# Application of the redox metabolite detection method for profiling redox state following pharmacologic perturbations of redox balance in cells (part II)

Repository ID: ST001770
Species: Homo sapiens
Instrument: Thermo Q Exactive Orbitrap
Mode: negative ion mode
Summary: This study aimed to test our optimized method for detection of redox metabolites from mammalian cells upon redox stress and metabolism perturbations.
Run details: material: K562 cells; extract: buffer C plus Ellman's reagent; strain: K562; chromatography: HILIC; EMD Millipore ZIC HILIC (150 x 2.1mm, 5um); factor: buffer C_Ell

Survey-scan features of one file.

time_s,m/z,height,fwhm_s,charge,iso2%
208,117.035,1.7e5,9,-,-
208,134.895,1.6e5,24,-,-
208,450.916,1.6e5,13,-,-
208,169.008,1.3e5,11,-,-
208,321.985,1.2e5,13,-,-
208,375.940,1.0e5,11,-,-
208,273.124,9.5e4,16,-,-
208,255.114,9.2e4,4,-,-
208,414.922,8.2e4,4,-,-
210,143.108,7.3e5,56,-,-
210,152.972,5.9e5,13,-,-
210,267.091,3.4e5,19,-,-
210,145.051,3.1e5,17,-,-
210,169.014,2.7e5,6,-,-
210,528.858,2.3e5,21,-,-
210,93.035,2.0e5,28,-,-
210,459.327,1.7e5,9,-,-
210,239.060,1.2e5,9,-,-
210,341.085,9.7e4,9,-,-
210,309.959,9.2e4,13,-,-
210,353.098,8.9e4,12,-,-
211,524.868,1.4e5,9,-,-
212,136.994,5.2e5,86,-,-
212,152.982,4.3e5,15,-,-
212,898.850,3.2e5,11,-,-
212,169.098,2.8e5,90,-,-
212,449.922,2.5e5,15,-,-
212,223.028,1.2e5,6,-,-
212,283.119,1.1e5,9,-,-
213,281.090,2.5e5,9,-,-
213,426.838,1.6e5,17,-,-
214,255.089,7.0e5,19,1,-
214,322.981,4.2e5,17,-,-
214,106.996,2.7e5,11,-,-
214,412.967,2.5e5,14,-,-
214,464.894,1.4e5,13,-,-
214,638.028,1.0e5,21,-,-
216,150.056,7.1e5,13,-,-
216,184.952,7.0e5,13,-,-
216,229.135,6.3e5,28,1,-
